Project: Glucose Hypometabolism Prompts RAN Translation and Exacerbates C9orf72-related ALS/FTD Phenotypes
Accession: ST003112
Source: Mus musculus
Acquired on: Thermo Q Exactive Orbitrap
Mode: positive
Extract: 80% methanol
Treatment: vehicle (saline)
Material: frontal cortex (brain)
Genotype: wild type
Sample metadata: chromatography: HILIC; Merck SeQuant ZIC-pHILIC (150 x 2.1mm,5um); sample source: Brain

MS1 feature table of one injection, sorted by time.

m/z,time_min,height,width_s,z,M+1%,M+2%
127.050,10.58,4.4e4,17,-,-,-
144.101,10.58,4.2e4,18,-,-,-
303.176,10.58,4.0e4,12,-,-,-
122.071,10.58,3.9e4,11,-,-,-
442.167,10.58,3.9e4,7,-,-,-
97.039,10.58,3.7e4,15,-,-,-
180.101,10.58,3.5e4,11,-,-,-
163.071,10.58,3.4e4,10,-,-,-
301.186,10.58,3.4e4,9,-,-,-
265.069,10.58,3.1e4,6,-,-,-
234.076,10.60,1.6e5,16,-,-,-
427.149,10.60,9.3e4,11,-,-,-
146.081,10.60,9.3e4,29,-,-,-
195.002,10.60,7.8e4,11,-,-,-
132.085,10.60,5.6e4,22,-,-,-
578.113,10.60,5.0e4,7,-,-,-
323.143,10.60,4.9e4,15,-,-,-
157.096,10.60,4.9e4,20,-,-,-
879.168,10.60,4.4e4,6,-,-,-
153.102,10.60,4.0e4,17,-,-,-
113.107,10.60,3.9e4,24,-,-,-
96.063,10.60,3.5e4,15,-,-,-
204.122,10.60,3.2e4,26,-,-,-
231.133,10.60,3.1e4,12,-,-,-
158.164,10.60,3.0e4,15,-,-,-
217.106,10.60,2.7e4,11,-,-,-
431.117,10.62,3.3e5,9,1,11,-
218.149,10.62,2.4e5,11,-,-,-
320.035,10.62,1.1e5,13,-,-,-
453.099,10.62,1.1e5,9,-,-,-
150.075,10.62,7.6e4,10,-,-,-
276.165,10.62,7.6e4,12,-,-,-
254.018,10.62,7.3e4,9,-,-,-
294.039,10.62,7.1e4,10,-,-,-
97.076,10.62,5.4e4,38,-,-,-
100.112,10.62,4.9e4,24,-,-,-
272.170,10.62,4.8e4,12,-,-,-
250.050,10.62,4.6e4,9,-,-,-
312.177,10.62,4.5e4,14,-,-,-
228.231,10.62,4.0e4,26,-,-,-
224.185,10.62,3.0e4,17,-,-,-
149.059,10.62,2.3e4,11,-,-,-
250.092,10.64,1.1e5,12,-,-,-
231.064,10.64,8.5e4,11,-,-,-
473.118,10.64,6.7e4,10,-,-,-
385.040,10.64,4.2e4,7,-,-,-
610.182,10.64,3.8e4,11,-,-,-
342.017,10.64,3.7e4,9,-,-,-
108.068,10.64,3.5e4,23,-,-,-
185.032,10.64,3.1e4,11,-,-,-
193.143,10.66,6.2e4,23,-,-,-
318.176,10.66,6.0e4,10,-,-,-
252.143,10.66,4.1e4,21,-,-,-
295.124,10.66,3.7e4,12,-,-,-
185.091,10.66,3.7e4,23,-,-,-
372.082,10.66,2.7e4,9,-,-,-
191.040,10.66,2.6e4,9,-,-,-
188.127,10.66,2.6e4,10,-,-,-
133.073,10.68,2.4e5,15,-,-,-
260.026,10.68,1.2e5,10,-,-,-
317.105,10.68,6.6e4,10,-,-,-
102.066,10.68,5.1e4,29,-,-,-
134.071,10.68,3.8e4,26,-,-,-
327.007,10.68,3.7e4,6,-,-,-
280.138,10.68,3.4e4,7,-,-,-
262.141,10.68,3.2e4,7,-,-,-
316.149,10.68,3.2e4,12,-,-,-
89.071,10.68,2.9e4,17,-,-,-
207.076,10.68,2.9e4,6,-,-,-
216.160,10.68,2.8e4,23,-,-,-
175.118,10.68,2.7e4,11,-,-,-
139.122,10.68,2.5e4,12,-,-,-
198.084,10.70,2.7e5,7,-,-,-
164.091,10.70,1.5e5,16,-,-,-
401.137,10.70,1.5e5,13,-,-,-
150.013,10.70,1.2e5,9,-,-,-
303.050,10.70,8.1e4,6,-,-,-
165.113,10.70,6.6e4,34,-,-,-
298.095,10.70,6.4e4,16,-,-,-
389.176,10.70,6.4e4,10,-,-,-
184.027,10.70,6.3e4,10,-,-,-
150.054,10.70,5.4e4,28,-,-,-
270.107,10.70,5.4e4,11,-,-,-
180.112,10.70,4.9e4,9,-,-,-
236.112,10.70,4.4e4,15,-,-,-
157.133,10.70,4.4e4,26,-,-,-
233.149,10.70,4.1e4,8,-,-,-
170.081,10.70,4.0e4,32,-,-,-
138.066,10.70,3.9e4,22,-,-,-
84.057,10.70,3.1e4,15,-,-,-
187.143,10.70,3.1e4,11,-,-,-
230.230,10.70,2.4e4,6,-,-,-
263.110,10.72,2.9e5,9,-,-,-
157.073,10.72,2.6e5,12,-,-,-
320.203,10.72,1.5e5,25,-,-,-
207.123,10.72,1.4e5,57,-,-,-
234.096,10.72,1.3e5,23,-,-,-
365.104,10.72,9.8e4,11,-,-,-
179.128,10.72,7.8e4,9,-,-,-
402.142,10.72,7.7e4,24,-,-,-
